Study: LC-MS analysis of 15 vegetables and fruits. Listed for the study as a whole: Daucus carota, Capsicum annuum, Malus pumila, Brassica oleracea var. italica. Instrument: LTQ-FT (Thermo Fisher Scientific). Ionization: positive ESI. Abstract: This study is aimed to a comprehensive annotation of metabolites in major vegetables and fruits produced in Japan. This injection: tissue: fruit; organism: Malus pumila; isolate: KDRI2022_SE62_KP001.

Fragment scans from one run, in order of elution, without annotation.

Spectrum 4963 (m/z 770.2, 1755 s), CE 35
- Strong (over 25%): 566.1; 641.2
- Medium (5 to 25%): 695.2; 752.2
- Weak (up to 5%): 512.2; 538.1; 554.2; 623.2; 677.2

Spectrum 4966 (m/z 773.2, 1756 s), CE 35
- Strong (over 25%): 568.0; 643.2; 644.2
- Medium (5 to 25%): 569.2; 641.2; 642.5; 697.1; 754.2; 755.2
- Weak (up to 5%): 698.3

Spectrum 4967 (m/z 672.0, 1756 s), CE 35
- Strong (over 25%): 409.4; 542.0; 563.7; 571.5; 613.6; 616.7; 653.0; 654.1; 655.9; 663.3

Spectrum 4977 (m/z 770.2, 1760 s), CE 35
- Strong (over 25%): 566.2; 641.2
- Medium (5 to 25%): 695.2; 752.2
- Weak (up to 5%): 538.1; 548.1; 554.2; 572.2; 623.1; 677.1

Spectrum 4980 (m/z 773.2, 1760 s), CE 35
- Strong (over 25%): 568.2; 643.2; 644.3
- Medium (5 to 25%): 567.3; 569.2; 642.3; 697.1; 698.3; 754.2
- Weak (up to 5%): 556.1

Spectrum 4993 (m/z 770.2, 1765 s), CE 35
- Strong (over 25%): 566.1; 641.2
- Medium (5 to 25%): 695.3; 752.3
- Weak (up to 5%): 308.2; 512.2; 554.2; 623.2

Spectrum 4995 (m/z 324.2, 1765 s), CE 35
- Strong (over 25%): 268.2
- Weak (up to 5%): 212.1

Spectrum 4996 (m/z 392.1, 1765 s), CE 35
- Strong (over 25%): 148.9; 203.0; 230.0
- Medium (5 to 25%): 166.9; 278.9
- Weak (up to 5%): 260.2

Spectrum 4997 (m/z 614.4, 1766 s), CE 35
- Strong (over 25%): 233.1; 251.2; 423.9; 452.2; 467.1; 485.1; 506.8; 537.7; 596.2; 605.1

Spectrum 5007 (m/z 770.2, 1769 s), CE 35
- Strong (over 25%): 566.1; 641.2; 642.2
- Medium (5 to 25%): 567.2; 695.2; 696.2; 752.2
- Weak (up to 5%): 308.1; 554.2; 753.2

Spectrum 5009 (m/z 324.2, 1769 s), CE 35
- Strong (over 25%): 268.1
- Weak (up to 5%): 212.1

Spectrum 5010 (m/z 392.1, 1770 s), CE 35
- Strong (over 25%): 148.9; 203.0; 230.0
- Medium (5 to 25%): 166.9; 260.4; 278.9
- Weak (up to 5%): 149.9

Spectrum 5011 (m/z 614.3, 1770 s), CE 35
- Strong (over 25%): 452.6; 467.4; 485.0; 516.2; 559.4; 596.1; 597.1
- Medium (5 to 25%): 337.6; 349.3; 524.6

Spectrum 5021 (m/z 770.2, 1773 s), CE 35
- Strong (over 25%): 566.1; 641.2; 642.2
- Medium (5 to 25%): 567.2; 695.2; 696.2; 752.2
- Weak (up to 5%): 308.2; 554.2; 753.2

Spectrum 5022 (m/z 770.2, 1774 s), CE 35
- Strong (over 25%): 567.1; 641.3; 642.2; 643.2
- Medium (5 to 25%): 566.2; 568.2; 696.1; 697.2; 753.2; 754.2

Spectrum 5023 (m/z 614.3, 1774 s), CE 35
- Strong (over 25%): 466.2; 485.2; 596.0; 602.6
- Medium (5 to 25%): 339.4; 434.1; 453.3; 522.1; 528.2; 597.1

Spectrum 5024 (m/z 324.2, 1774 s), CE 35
- Strong (over 25%): 268.1
- Weak (up to 5%): 212.0

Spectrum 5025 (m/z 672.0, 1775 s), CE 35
- Strong (over 25%): 337.1; 347.3; 359.5; 471.3; 510.0; 542.4; 551.2; 653.2; 654.3; 657.5

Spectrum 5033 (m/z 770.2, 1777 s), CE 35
- Strong (over 25%): 566.2; 641.2
- Medium (5 to 25%): 567.2; 642.2; 695.2; 752.2
- Weak (up to 5%): 554.2; 677.2; 696.2; 753.2

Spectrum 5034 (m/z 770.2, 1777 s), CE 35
- Strong (over 25%): 567.1; 568.1; 641.4; 642.2; 643.2
- Medium (5 to 25%): 566.2; 696.2; 697.2; 753.2; 754.2

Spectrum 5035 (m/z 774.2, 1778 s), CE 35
- Strong (over 25%): 644.2; 645.2
- Medium (5 to 25%): 568.1; 569.2; 570.3; 643.3; 698.2; 699.3; 755.2; 756.3

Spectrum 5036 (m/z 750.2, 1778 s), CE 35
- Strong (over 25%): 536.5; 586.2; 587.3; 659.4; 687.1; 733.3
- Medium (5 to 25%): 504.3; 550.5; 598.2

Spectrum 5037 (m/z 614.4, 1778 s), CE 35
- Strong (over 25%): 338.1; 422.1; 485.1; 524.0; 531.5; 596.2
- Medium (5 to 25%): 418.3; 525.2; 549.6; 607.4

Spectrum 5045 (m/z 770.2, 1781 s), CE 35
- Strong (over 25%): 567.1; 568.2; 641.3; 642.2; 643.2
- Medium (5 to 25%): 540.3; 566.1; 696.2; 697.1; 754.2

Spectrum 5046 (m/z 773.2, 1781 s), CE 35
- Strong (over 25%): 643.2; 644.2
- Medium (5 to 25%): 308.1; 465.1; 540.2; 568.2; 569.2; 697.2; 754.2
- Weak (up to 5%): 755.2

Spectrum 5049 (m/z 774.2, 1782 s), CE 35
- Strong (over 25%): 643.3; 644.2; 645.2
- Medium (5 to 25%): 466.2; 541.2; 569.1; 570.2; 698.2; 699.2; 755.2

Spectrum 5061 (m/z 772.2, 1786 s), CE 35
- Strong (over 25%): 568.2; 642.2; 643.2
- Medium (5 to 25%): 308.1; 465.3; 540.2; 567.1; 679.1; 697.2; 754.2

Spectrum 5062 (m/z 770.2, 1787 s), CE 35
- Strong (over 25%): 566.1; 641.2
- Medium (5 to 25%): 308.1; 695.2; 752.2
- Weak (up to 5%): 231.0; 233.0; 548.1; 554.2; 623.2

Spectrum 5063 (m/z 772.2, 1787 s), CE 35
- Strong (over 25%): 540.2; 643.2
- Medium (5 to 25%): 308.1; 336.1; 411.1; 465.1; 568.2; 644.2; 697.1; 754.2

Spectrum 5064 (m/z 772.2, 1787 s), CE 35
- Strong (over 25%): 643.4; 644.2; 645.2
- Medium (5 to 25%): 466.1; 540.2; 541.2; 569.2; 570.3; 698.2; 755.2

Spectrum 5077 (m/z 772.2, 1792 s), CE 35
- Strong (over 25%): 643.2; 697.0
- Medium (5 to 25%): 308.2; 411.2; 465.2; 540.3; 568.1; 642.3; 679.2; 754.2

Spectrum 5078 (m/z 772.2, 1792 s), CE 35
- Strong (over 25%): 643.2; 644.2
- Medium (5 to 25%): 308.2; 336.1; 411.1; 465.2; 540.2; 568.2; 697.2; 754.3

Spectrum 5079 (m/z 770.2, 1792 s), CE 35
- Strong (over 25%): 566.1; 641.1
- Medium (5 to 25%): 308.1; 695.3; 752.1
- Weak (up to 5%): 334.1; 538.2; 554.3; 623.1; 677.2

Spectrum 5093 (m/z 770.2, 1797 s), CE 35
- Strong (over 25%): 566.1; 641.2
- Medium (5 to 25%): 308.1; 695.2; 752.3
- Weak (up to 5%): 231.1; 334.1; 554.1; 623.3; 677.1

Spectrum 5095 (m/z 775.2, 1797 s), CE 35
- Strong (over 25%): 645.2; 646.2; 699.2
- Medium (5 to 25%): 465.1; 467.2; 540.3; 542.2; 570.2; 644.5; 756.2

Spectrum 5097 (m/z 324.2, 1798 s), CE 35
- Strong (over 25%): 268.1
- Weak (up to 5%): 212.1

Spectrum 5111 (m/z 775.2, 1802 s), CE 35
- Strong (over 25%): 645.2; 646.2
- Medium (5 to 25%): 467.1; 540.2; 542.2; 570.2; 644.4; 681.2; 699.2; 756.2

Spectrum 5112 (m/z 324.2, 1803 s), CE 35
- Strong (over 25%): 268.2
- Weak (up to 5%): 212.0

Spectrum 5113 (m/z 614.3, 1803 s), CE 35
- Strong (over 25%): 305.1; 338.1; 404.6; 414.1; 467.3; 533.2; 565.1; 591.4; 596.2; 602.4

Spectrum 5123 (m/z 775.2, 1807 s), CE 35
- Strong (over 25%): 645.2
- Medium (5 to 25%): 467.2; 540.2; 542.2; 570.2; 644.5; 646.2; 681.2; 699.2; 756.3

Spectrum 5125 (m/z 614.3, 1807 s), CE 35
- Strong (over 25%): 221.3; 442.6; 467.4; 485.2; 501.5; 523.5; 595.6; 596.2; 598.2
- Medium (5 to 25%): 541.8

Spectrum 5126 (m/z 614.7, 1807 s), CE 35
- Strong (over 25%): 411.0; 438.6; 449.1; 462.3; 485.3; 500.2; 523.8; 524.5; 596.2; 597.4

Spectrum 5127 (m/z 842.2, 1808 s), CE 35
- Strong (over 25%): 566.2; 713.2
- Medium (5 to 25%): 626.3; 695.1; 824.1
- Weak (up to 5%): 548.2; 565.5; 610.1; 644.3; 677.2

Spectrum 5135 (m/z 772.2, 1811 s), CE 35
- Strong (over 25%): 643.2; 644.2; 645.2
- Medium (5 to 25%): 466.2; 540.3; 541.2; 569.2; 698.2; 699.3; 755.2

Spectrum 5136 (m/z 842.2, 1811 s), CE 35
- Strong (over 25%): 566.1; 713.2
- Medium (5 to 25%): 695.2; 824.3
- Weak (up to 5%): 548.1; 584.3; 626.3; 677.2

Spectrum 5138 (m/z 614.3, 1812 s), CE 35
- Strong (over 25%): 442.5; 485.2; 596.2
- Medium (5 to 25%): 295.5; 305.2; 311.3; 380.3; 451.5; 454.0; 597.2

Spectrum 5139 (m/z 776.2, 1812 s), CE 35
- Strong (over 25%): 645.4; 646.2; 647.3; 700.2
- Medium (5 to 25%): 467.2; 542.2; 543.2; 571.1; 572.2; 757.2

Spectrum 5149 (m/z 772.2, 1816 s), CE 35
- Strong (over 25%): 540.1; 568.2; 643.1
- Medium (5 to 25%): 308.1; 336.2; 411.1; 465.2; 550.2; 697.3; 754.2

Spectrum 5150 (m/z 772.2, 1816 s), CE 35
- Strong (over 25%): 540.2; 643.2; 644.2
- Medium (5 to 25%): 308.2; 336.0; 411.1; 465.1; 568.2; 697.2; 754.2

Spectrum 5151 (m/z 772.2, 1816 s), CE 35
- Strong (over 25%): 643.4; 644.2; 645.2; 698.3
- Medium (5 to 25%): 466.1; 540.2; 541.2; 569.2; 570.2; 755.1

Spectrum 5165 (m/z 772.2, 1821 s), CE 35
- Strong (over 25%): 540.2; 643.2
- Medium (5 to 25%): 308.1; 336.1; 411.2; 465.1; 568.2; 679.3; 697.2; 754.2

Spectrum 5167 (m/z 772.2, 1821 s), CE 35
- Strong (over 25%): 643.4; 644.2; 645.2; 698.2
- Medium (5 to 25%): 466.1; 540.2; 541.1; 569.1; 570.1; 755.3

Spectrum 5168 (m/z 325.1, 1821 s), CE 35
- Strong (over 25%): 268.1
- Medium (5 to 25%): 269.2; 288.8
- Weak (up to 5%): 163.0; 212.1; 258.9; 271.0; 307.1

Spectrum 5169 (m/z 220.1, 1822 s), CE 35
- Strong (over 25%): 89.8; 184.1; 202.0
- Medium (5 to 25%): 115.9
- Weak (up to 5%): 71.9; 174.1

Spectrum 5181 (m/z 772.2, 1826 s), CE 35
- Strong (over 25%): 540.2; 643.1
- Medium (5 to 25%): 308.1; 336.1; 411.2; 465.1; 568.3; 679.2; 697.1; 754.3

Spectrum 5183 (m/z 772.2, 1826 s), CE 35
- Strong (over 25%): 540.2; 643.2; 644.2
- Medium (5 to 25%): 308.1; 336.0; 411.1; 465.1; 568.1; 697.2; 754.3

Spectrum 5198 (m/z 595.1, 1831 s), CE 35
- Strong (over 25%): 247.0; 289.1; 425.2; 443.1; 577.1
- Medium (5 to 25%): 271.1; 291.0; 317.0; 409.2; 559.2

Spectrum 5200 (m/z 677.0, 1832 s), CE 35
- Strong (over 25%): 487.1; 512.6; 518.3; 572.3; 586.5; 593.4; 632.8; 658.2; 659.3; 664.1

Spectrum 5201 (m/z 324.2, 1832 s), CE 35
- Strong (over 25%): 268.2
- Weak (up to 5%): 212.1

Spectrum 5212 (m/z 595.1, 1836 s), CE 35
- Strong (over 25%): 247.0; 289.0; 425.1; 443.1; 577.0
- Medium (5 to 25%): 271.0; 317.0; 409.2; 427.2; 559.2

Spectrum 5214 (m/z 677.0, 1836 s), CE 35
- Strong (over 25%): 347.2; 454.7; 497.1; 515.4; 566.1; 595.5; 629.0; 657.8; 658.8; 659.4

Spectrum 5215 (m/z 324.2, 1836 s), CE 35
- Strong (over 25%): 268.1
- Weak (up to 5%): 212.1

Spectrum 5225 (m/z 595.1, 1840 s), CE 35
- Strong (over 25%): 247.0; 289.0; 425.1; 443.1; 577.1
- Medium (5 to 25%): 271.1; 317.0; 409.2; 427.1; 559.1

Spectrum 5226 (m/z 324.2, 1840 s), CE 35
- Strong (over 25%): 268.2
- Weak (up to 5%): 212.2

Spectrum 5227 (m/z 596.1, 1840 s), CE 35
- Strong (over 25%): 311.0; 449.1; 458.2; 467.2; 521.3; 578.1
- Medium (5 to 25%): 289.0; 329.0; 426.1; 444.1

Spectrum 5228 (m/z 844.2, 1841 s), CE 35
- Strong (over 25%): 568.1; 612.3; 697.0; 714.5; 715.3
- Medium (5 to 25%): 380.2; 465.3; 483.3; 679.3; 826.2

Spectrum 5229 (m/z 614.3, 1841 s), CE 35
- Strong (over 25%): 427.2; 434.2; 485.2; 595.8
- Medium (5 to 25%): 452.3; 470.3; 471.2; 520.2; 596.5; 598.7

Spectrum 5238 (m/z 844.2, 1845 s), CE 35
- Strong (over 25%): 612.2; 697.2; 715.3
- Medium (5 to 25%): 336.2; 380.2; 465.3; 550.3; 568.2; 714.2; 826.3

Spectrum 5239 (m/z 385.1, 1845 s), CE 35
- Strong (over 25%): 277.0; 295.0; 325.0; 349.1; 367.0
- Medium (5 to 25%): 259.1; 306.9; 337.0
- Weak (up to 5%): 265.1; 331.0

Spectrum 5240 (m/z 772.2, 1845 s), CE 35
- Strong (over 25%): 643.2; 644.3; 645.3
- Medium (5 to 25%): 541.2; 569.2; 570.1; 698.2; 699.3; 755.1; 756.2

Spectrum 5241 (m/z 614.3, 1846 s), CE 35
- Strong (over 25%): 399.2; 485.0; 485.6
- Medium (5 to 25%): 382.0; 393.2; 448.1; 509.8; 516.2; 524.2; 596.6

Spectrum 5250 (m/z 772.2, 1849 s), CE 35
- Strong (over 25%): 540.2; 643.3
- Medium (5 to 25%): 308.2; 336.1; 411.2; 465.2; 568.3; 642.6; 697.2; 754.3

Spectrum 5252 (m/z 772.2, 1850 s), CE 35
- Strong (over 25%): 643.2; 644.2
- Medium (5 to 25%): 336.1; 411.2; 465.1; 540.2; 568.1; 697.1; 698.3; 754.3

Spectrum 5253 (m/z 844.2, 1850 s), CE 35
- Strong (over 25%): 612.2; 715.2
- Medium (5 to 25%): 336.2; 380.2; 465.1; 483.1; 568.2; 679.1; 697.3; 826.2

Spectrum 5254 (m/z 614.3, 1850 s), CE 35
- Strong (over 25%): 392.8; 442.3; 452.3; 461.3; 463.5; 467.3; 485.2; 524.0; 555.6
- Medium (5 to 25%): 597.5

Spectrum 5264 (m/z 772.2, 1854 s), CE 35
- Strong (over 25%): 540.2; 642.7; 643.3; 697.2; 754.2
- Medium (5 to 25%): 308.1; 336.0; 411.1; 465.2; 568.1

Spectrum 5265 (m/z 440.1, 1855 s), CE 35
- Strong (over 25%): 149.9; 288.2

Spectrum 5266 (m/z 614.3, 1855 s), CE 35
- Strong (over 25%): 485.3; 596.5
- Medium (5 to 25%): 225.3; 410.3; 438.7; 484.3; 539.6; 541.9; 565.8; 605.3

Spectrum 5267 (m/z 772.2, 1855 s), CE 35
- Strong (over 25%): 540.2; 643.2; 644.3
- Medium (5 to 25%): 411.1; 465.1; 568.1; 697.2; 698.3; 754.2; 755.3

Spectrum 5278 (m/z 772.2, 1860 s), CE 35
- Strong (over 25%): 540.2; 643.3; 697.2
- Medium (5 to 25%): 308.2; 336.2; 465.2; 568.2; 642.4; 679.2; 754.3

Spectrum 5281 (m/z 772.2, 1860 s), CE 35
- Strong (over 25%): 540.1; 643.2; 644.3
- Medium (5 to 25%): 411.1; 465.1; 568.3; 697.1; 698.2; 754.2; 755.3

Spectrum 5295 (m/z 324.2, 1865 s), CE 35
- Strong (over 25%): 268.1
- Weak (up to 5%): 212.1

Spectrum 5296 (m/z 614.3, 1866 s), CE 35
- Strong (over 25%): 341.1; 409.3; 480.0; 484.7; 485.3; 525.7; 552.4; 582.7; 596.2; 597.0

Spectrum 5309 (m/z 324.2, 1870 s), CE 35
- Strong (over 25%): 268.2
- Weak (up to 5%): 212.0

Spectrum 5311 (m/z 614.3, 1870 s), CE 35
- Strong (over 25%): 338.0; 442.6; 485.1; 524.8
- Medium (5 to 25%): 288.0; 320.0; 462.1; 480.0; 533.2; 596.0

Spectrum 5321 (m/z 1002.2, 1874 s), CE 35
- Strong (over 25%): 873.2
- Medium (5 to 25%): 770.3; 798.2; 855.3; 927.1; 984.3
- Weak (up to 5%): 641.2; 744.3; 780.2; 909.3

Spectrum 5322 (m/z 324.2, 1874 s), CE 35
- Strong (over 25%): 268.1
- Weak (up to 5%): 212.1

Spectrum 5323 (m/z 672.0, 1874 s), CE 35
- Strong (over 25%): 295.6; 506.8; 514.2; 514.9; 542.0; 543.2; 614.0; 653.2; 665.1
- Medium (5 to 25%): 567.4

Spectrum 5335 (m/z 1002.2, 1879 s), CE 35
- Strong (over 25%): 873.2
- Medium (5 to 25%): 695.3; 770.3; 798.3; 855.2; 927.3; 984.2
- Weak (up to 5%): 641.3; 786.3; 909.1

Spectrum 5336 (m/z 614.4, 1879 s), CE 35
- Strong (over 25%): 456.4; 484.3; 485.3; 506.8; 524.2; 569.5; 571.5; 596.3; 600.0; 605.8

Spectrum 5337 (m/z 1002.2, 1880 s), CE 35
- Strong (over 25%): 873.2; 874.2
- Medium (5 to 25%): 567.2; 770.3; 798.1; 799.3; 927.1; 928.2; 984.3; 985.2

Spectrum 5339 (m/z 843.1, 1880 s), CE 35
- Strong (over 25%): 566.1; 713.3; 714.1
- Medium (5 to 25%): 334.2; 552.8; 626.4; 695.2; 769.3; 811.2; 824.0

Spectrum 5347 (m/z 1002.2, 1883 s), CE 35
- Strong (over 25%): 873.2
- Medium (5 to 25%): 566.2; 695.3; 770.2; 786.2; 798.2; 855.2; 927.1; 984.3
- Weak (up to 5%): 780.1

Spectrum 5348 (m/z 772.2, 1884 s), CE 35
- Strong (over 25%): 643.2
- Medium (5 to 25%): 308.2; 336.2; 411.2; 465.2; 540.2; 568.1; 642.2; 697.2; 754.2

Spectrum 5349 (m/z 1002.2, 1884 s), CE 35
- Strong (over 25%): 873.2; 874.2
- Medium (5 to 25%): 566.2; 695.2; 798.2; 799.3; 927.2; 928.3; 984.2; 985.3

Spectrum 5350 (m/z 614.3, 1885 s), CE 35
- Strong (over 25%): 293.9; 305.2; 332.1; 485.4; 516.5; 524.2; 530.0; 574.4; 577.0; 591.2

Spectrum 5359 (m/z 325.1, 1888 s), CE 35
- Strong (over 25%): 268.1
- Medium (5 to 25%): 269.2; 288.8
- Weak (up to 5%): 212.1; 271.1; 306.9

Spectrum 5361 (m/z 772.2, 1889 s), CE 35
- Strong (over 25%): 540.2; 568.2; 643.3; 697.2
- Medium (5 to 25%): 336.1; 411.1; 465.1; 550.2; 642.4; 754.2

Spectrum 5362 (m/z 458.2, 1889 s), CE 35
- Strong (over 25%): 308.1
- Medium (5 to 25%): 179.0; 329.1
- Weak (up to 5%): 150.9

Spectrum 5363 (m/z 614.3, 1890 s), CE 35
- Strong (over 25%): 327.4; 371.0; 393.3; 414.3; 506.5; 550.2; 555.4; 590.0; 596.1
- Medium (5 to 25%): 337.1

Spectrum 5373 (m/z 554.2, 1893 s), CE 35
- Strong (over 25%): 350.2; 425.1
- Medium (5 to 25%): 322.2; 479.2; 536.2
- Weak (up to 5%): 247.0; 407.1

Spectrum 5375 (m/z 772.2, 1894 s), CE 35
- Strong (over 25%): 568.2; 643.2
- Medium (5 to 25%): 308.2; 411.2; 465.2; 540.3; 642.5; 679.2; 697.2; 754.2

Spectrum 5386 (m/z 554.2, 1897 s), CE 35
- Strong (over 25%): 350.1; 425.1
- Medium (5 to 25%): 322.1; 479.1; 536.2
- Weak (up to 5%): 247.0; 407.1

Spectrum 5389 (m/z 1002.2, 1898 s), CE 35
- Strong (over 25%): 873.2; 874.2
- Medium (5 to 25%): 566.1; 567.1; 695.2; 696.3; 799.2; 927.1; 928.2; 985.3

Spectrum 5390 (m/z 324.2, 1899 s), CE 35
- Strong (over 25%): 268.1
- Weak (up to 5%): 212.0

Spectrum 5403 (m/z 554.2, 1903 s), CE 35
- Strong (over 25%): 350.2; 425.1
- Medium (5 to 25%): 322.1; 479.1; 536.2
- Weak (up to 5%): 247.1; 407.2

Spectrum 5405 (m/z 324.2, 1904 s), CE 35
- Strong (over 25%): 268.1
- Weak (up to 5%): 212.0

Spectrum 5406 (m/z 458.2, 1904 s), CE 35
- Strong (over 25%): 308.2
- Medium (5 to 25%): 179.0; 329.1
- Weak (up to 5%): 151.1

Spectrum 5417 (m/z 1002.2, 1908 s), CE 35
- Strong (over 25%): 566.2; 872.6; 873.2; 927.2
- Medium (5 to 25%): 695.1; 786.3; 798.2; 855.2; 909.3; 984.3

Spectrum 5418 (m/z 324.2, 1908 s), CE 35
- Strong (over 25%): 268.1
- Weak (up to 5%): 212.1

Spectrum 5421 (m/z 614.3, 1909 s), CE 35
- Strong (over 25%): 382.2; 484.5; 485.3; 489.0; 494.3; 524.6; 557.1; 558.3; 593.8; 596.0

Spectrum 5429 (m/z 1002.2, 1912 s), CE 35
- Strong (over 25%): 873.2
- Medium (5 to 25%): 566.2; 695.2; 770.1; 798.2; 855.3; 872.3; 909.2; 927.2; 984.2

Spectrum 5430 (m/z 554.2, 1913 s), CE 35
- Strong (over 25%): 350.1; 425.1
- Medium (5 to 25%): 322.2; 426.1; 479.2; 536.2
- Weak (up to 5%): 351.2; 407.1; 480.2; 537.3

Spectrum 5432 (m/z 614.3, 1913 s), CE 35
- Strong (over 25%): 289.2; 349.9; 423.8; 455.5; 463.9; 478.0; 488.8; 572.3; 602.8; 604.4

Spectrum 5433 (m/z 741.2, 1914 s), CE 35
- Strong (over 25%): 247.0; 289.1; 291.0; 301.0; 409.1; 427.2; 453.2; 579.1; 580.1; 589.4

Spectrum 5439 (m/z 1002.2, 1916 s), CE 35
- Strong (over 25%): 873.1
- Medium (5 to 25%): 566.1; 641.2; 695.1; 770.2; 780.2; 798.3; 855.3; 927.2; 984.3

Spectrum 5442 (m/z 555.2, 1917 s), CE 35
- Strong (over 25%): 350.1; 425.1
- Medium (5 to 25%): 322.1; 351.2; 426.2; 479.2; 536.2
- Weak (up to 5%): 247.0; 407.2

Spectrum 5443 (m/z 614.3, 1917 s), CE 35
- Strong (over 25%): 323.4; 445.0; 493.5; 509.4; 521.2; 550.5; 573.1; 576.6; 586.5; 596.2
